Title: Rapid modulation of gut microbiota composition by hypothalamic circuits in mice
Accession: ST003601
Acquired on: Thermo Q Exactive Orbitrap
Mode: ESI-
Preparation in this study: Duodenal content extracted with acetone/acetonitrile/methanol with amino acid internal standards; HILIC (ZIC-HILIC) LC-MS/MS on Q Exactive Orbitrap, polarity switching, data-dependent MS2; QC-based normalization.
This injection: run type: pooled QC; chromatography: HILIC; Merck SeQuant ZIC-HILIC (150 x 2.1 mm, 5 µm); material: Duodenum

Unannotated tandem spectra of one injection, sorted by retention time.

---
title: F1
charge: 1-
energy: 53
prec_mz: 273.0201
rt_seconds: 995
mzs: [68.9960, 91.9885, 91.9936, 112.9872, 89.0251, 59.9906]
intensities: [100, 40, 36, 30, 27, 19]

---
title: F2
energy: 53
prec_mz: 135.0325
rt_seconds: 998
mzs: [92.0262, 135.0327, 65.0145, 66.0098, 89.0251, 133.0170, 106.0297]
intensities: [100, 74, 42, 18, 8, 7, 4]

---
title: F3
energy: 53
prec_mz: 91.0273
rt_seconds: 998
mzs: [84.4507, 65.7864, 71.0771, 77.5834, 83.0976]
intensities: [100, 100, 97, 96, 91]

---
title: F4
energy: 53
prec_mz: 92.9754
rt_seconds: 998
mzs: [65.0147, 74.8232, 51.5661, 54.6098, 52.6723]
intensities: [100, 87, 69, 67, 60]

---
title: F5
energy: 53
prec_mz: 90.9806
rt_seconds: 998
mzs: [84.7412, 71.8993, 51.7917, 69.4695, 88.2660]
intensities: [100, 100, 81, 80, 80]

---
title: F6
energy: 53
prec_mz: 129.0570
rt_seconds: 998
mzs: [84.9437, 71.9850, 63.4855, 53.3053, 50.3514]
intensities: [100, 12, 11, 11, 10]

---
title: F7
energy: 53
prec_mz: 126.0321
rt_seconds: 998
mzs: [92.0892, 79.9282, 74.0590, 68.0636]
intensities: [100, 83, 80, 79]

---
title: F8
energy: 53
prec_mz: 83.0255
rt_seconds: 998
mzs: [83.0257, 76.6030, 55.8860]
intensities: [100, 13, 10]

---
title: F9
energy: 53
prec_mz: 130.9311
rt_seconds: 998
mzs: [86.9408, 91.9911, 74.0772, 51.0633]
intensities: [100, 52, 37, 33]

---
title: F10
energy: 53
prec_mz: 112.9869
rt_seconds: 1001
mzs: [68.9958, 112.9871]
intensities: [100, 4]

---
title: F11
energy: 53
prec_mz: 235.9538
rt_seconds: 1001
mzs: [61.9884]
intensities: [100]

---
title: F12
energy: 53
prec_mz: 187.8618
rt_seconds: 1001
mzs: [61.9883, 141.8699, 159.8800, 128.0934, 148.8658, 105.9811]
intensities: [100, 78, 59, 15, 15, 15]

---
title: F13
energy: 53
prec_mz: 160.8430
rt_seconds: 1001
mzs: [160.8437, 71.3497, 68.3183, 80.8870, 116.2463, 64.2836, 128.8009, 51.3743, 55.1464]
intensities: [100, 29, 28, 28, 27, 26, 26, 24, 23]

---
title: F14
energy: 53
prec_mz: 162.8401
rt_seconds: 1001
mzs: [162.8407, 61.9884, 87.1184, 121.8658, 66.0663]
intensities: [100, 49, 25, 23, 21]

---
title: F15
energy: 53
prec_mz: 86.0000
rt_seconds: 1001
mzs: [86.0003, 64.4660, 61.3845, 69.7151, 61.3562]
intensities: [100, 21, 18, 18, 18]

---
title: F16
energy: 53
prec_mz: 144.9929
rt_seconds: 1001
mzs: [80.9962, 91.9915, 69.0947, 117.1548, 82.0275]
intensities: [100, 73, 64, 63, 58]

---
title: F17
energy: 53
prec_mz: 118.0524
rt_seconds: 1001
mzs: [74.0250, 91.9928, 92.9737, 50.9497]
intensities: [100, 67, 48, 39]

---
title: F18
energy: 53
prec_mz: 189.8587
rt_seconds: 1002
mzs: [61.9884, 143.8665, 91.9927, 161.8770, 127.9955, 168.0975, 72.0487]
intensities: [100, 62, 30, 25, 18, 16, 16]

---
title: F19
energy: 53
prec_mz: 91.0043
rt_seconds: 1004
mzs: [75.7289, 50.6128, 65.8875, 66.1556, 56.4108, 51.0408]
intensities: [100, 71, 69, 67, 66, 63]

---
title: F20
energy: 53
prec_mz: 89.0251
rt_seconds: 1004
mzs: [89.0252, 71.0142, 78.2619, 73.5077]
intensities: [100, 4, 2, 2]

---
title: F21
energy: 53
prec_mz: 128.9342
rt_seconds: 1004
mzs: [84.9436, 91.9908, 66.0360, 87.1862, 67.1812, 73.1765, 106.3130]
intensities: [100, 22, 12, 11, 10, 10, 10]

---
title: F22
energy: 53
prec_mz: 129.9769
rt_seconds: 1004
mzs: [61.9884, 88.0411, 65.8810]
intensities: [100, 6, 4]

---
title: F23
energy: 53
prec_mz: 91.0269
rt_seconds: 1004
mzs: [52.1625, 63.0625]
intensities: [100, 89]

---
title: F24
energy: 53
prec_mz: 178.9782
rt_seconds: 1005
mzs: [84.9912, 144.8698, 147.7724, 165.6875, 82.0958, 74.2081, 73.4254, 59.3626, 50.2582]
intensities: [100, 25, 23, 23, 21, 20, 20, 17, 16]

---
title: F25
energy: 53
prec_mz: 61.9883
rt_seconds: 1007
mzs: [61.9883]
intensities: [100]

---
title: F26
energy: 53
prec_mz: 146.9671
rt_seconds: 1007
mzs: [61.9883]
intensities: [100]

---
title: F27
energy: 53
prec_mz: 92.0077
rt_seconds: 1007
mzs: [58.9455, 54.9856, 56.1205]
intensities: [100, 89, 80]

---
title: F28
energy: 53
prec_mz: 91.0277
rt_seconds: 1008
mzs: [80.7196, 77.6106, 58.3763]
intensities: [100, 95, 82]

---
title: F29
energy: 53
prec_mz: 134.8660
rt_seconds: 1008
mzs: [92.0262, 65.0145, 134.8669, 66.0098, 91.9919, 89.0248]
intensities: [100, 45, 32, 17, 5, 4]

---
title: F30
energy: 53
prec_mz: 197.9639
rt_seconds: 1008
mzs: [61.9884, 68.9959, 88.9892, 75.0607]
intensities: [100, 18, 9, 8]

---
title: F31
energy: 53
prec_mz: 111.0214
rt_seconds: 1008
mzs: [78.9595, 111.0214, 75.0489, 108.9979, 53.9563]
intensities: [100, 65, 50, 45, 35]

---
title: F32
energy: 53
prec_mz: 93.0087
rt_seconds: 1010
mzs: [93.0099, 88.5851, 86.0390, 61.7691, 53.0435, 53.4888]
intensities: [100, 80, 78, 65, 65, 63]

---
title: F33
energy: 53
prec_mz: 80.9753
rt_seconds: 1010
mzs: [54.9349, 62.0551, 66.5391, 55.1122]
intensities: [100, 88, 84, 82]

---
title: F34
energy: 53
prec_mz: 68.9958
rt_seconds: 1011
mzs: [53.2774, 51.8290, 66.0602, 54.8160, 50.8354]
intensities: [100, 97, 89, 86, 83]

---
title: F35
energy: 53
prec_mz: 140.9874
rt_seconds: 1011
mzs: [91.9893, 73.7485, 112.0833, 82.4646, 98.8018, 56.5707, 64.4594, 58.1490]
intensities: [100, 83, 76, 71, 70, 69, 69, 62]

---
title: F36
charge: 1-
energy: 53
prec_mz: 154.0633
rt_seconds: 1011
mzs: [93.0467, 154.0639, 109.9867, 83.1165, 61.9882, 72.9763]
intensities: [100, 69, 49, 40, 38, 35]

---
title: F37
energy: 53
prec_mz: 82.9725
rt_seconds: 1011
mzs: [56.0568, 63.9675]
intensities: [100, 98]

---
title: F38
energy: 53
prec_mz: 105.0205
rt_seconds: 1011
mzs: [59.0138, 105.0207, 101.0124, 59.6496]
intensities: [100, 16, 14, 12]

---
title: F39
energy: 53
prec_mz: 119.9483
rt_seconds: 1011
mzs: [61.9883, 91.9917, 105.7752, 98.7282, 79.2132, 95.5959, 54.7568, 59.3934, 118.4282, 51.5573, 56.5514]
intensities: [100, 15, 10, 10, 10, 9, 9, 9, 9, 8, 8]

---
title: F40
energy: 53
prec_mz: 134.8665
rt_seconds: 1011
mzs: [92.0262, 65.0145, 134.8668, 66.0099, 89.0251, 133.0166, 106.0301]
intensities: [100, 44, 23, 18, 7, 4, 3]

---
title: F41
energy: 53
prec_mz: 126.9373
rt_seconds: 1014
mzs: [82.9466, 91.9912, 57.0840]
intensities: [100, 6, 5]

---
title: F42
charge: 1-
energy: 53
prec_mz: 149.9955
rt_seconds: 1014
mzs: [92.9376, 130.1637, 149.9955, 139.1526]
intensities: [100, 92, 89, 88]

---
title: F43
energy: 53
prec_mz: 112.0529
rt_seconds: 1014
mzs: [112.0531, 86.8340, 68.6981, 76.6716, 92.4191, 75.6778, 50.6069, 110.2797, 60.3506, 57.2693]
intensities: [100, 12, 10, 9, 9, 9, 9, 8, 8, 7]

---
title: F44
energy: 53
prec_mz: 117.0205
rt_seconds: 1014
mzs: [73.0298, 117.0204, 99.9270, 91.9891, 58.0196]
intensities: [100, 27, 24, 19, 12]

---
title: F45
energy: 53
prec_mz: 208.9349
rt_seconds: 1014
mzs: [68.9959, 91.9895, 91.9949, 192.9681, 175.8055, 135.8416, 141.1453, 100.1008]
intensities: [100, 78, 66, 55, 54, 53, 51, 50]

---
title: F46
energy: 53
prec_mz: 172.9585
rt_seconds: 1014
mzs: [154.9484, 76.9704, 131.0841, 91.9910, 172.9594, 122.8438, 161.1624, 92.0356]
intensities: [100, 30, 24, 13, 11, 9, 8, 7]

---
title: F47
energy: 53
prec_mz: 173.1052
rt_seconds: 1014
mzs: [154.9487, 76.9706, 131.0841, 169.0685]
intensities: [100, 21, 19, 10]

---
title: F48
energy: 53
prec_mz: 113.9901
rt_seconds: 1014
mzs: [69.9993, 68.9959, 99.3577, 99.4023, 51.8086, 79.1030, 56.7505, 78.8452]
intensities: [100, 83, 46, 43, 38, 35, 34, 33]

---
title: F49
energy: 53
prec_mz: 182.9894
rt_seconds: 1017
mzs: [68.9959, 112.9871]
intensities: [100, 26]

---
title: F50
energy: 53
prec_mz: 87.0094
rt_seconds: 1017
mzs: [87.0096, 58.3303, 72.6213, 68.2564, 57.0828, 66.5895, 60.0373, 51.2692, 51.8366]
intensities: [100, 76, 63, 61, 60, 59, 58, 54, 53]

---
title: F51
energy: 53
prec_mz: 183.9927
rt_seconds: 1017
mzs: [68.9958, 69.9992, 113.9905, 112.9866, 91.9925, 149.1552, 85.0589, 147.1502, 52.8993]
intensities: [100, 44, 26, 11, 9, 7, 6, 6, 5]

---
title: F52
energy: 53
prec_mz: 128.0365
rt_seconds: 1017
mzs: [128.0373, 91.9917, 79.4233, 78.4937, 73.7991, 64.8348, 56.0054]
intensities: [100, 55, 34, 31, 29, 27, 27]

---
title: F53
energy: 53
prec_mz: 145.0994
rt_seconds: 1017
mzs: [145.0997, 98.4523, 78.1651, 119.1835, 62.6896, 54.9348]
intensities: [100, 43, 41, 40, 38, 34]

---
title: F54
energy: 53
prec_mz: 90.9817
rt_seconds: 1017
mzs: [74.0667, 55.1923, 62.7676, 59.2651, 51.2108, 51.2136]
intensities: [100, 95, 91, 81, 77, 72]

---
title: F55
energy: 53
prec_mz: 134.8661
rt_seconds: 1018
mzs: [92.0262, 65.0146, 134.8666, 66.0098, 89.0253, 116.0824, 133.0157, 68.0335]
intensities: [100, 39, 19, 16, 11, 3, 3, 3]

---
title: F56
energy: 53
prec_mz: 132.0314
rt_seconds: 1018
mzs: [88.0412, 94.7793, 71.4950, 54.9020]
intensities: [100, 99, 98, 87]

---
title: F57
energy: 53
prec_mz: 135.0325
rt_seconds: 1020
mzs: [92.0262, 135.0326, 65.0146, 66.0098, 89.0252, 133.0174, 106.0297]
intensities: [100, 73, 35, 19, 10, 6, 4]

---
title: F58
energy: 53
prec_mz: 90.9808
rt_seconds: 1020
mzs: [81.8732, 60.0769, 73.9101, 74.0837, 64.9113, 69.1007]
intensities: [100, 93, 89, 86, 81, 78]

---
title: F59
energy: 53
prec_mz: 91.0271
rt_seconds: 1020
mzs: [76.1745, 63.3930, 68.8546]
intensities: [100, 85, 83]

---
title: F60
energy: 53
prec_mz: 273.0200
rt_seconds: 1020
mzs: [68.9958, 91.9924, 112.9866, 89.0250, 55.9002]
intensities: [100, 51, 40, 40, 19]

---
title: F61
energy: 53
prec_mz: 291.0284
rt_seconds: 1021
mzs: [87.9259, 235.8138, 137.0584, 183.1064]
intensities: [100, 85, 75, 75]

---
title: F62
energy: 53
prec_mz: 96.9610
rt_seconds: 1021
mzs: [96.9612, 78.9594, 79.9577, 91.9920, 59.9577]
intensities: [100, 93, 39, 12, 4]

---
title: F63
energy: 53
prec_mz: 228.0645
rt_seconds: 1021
mzs: [78.9596, 91.9897, 104.0412, 130.0924]
intensities: [100, 71, 38, 36]
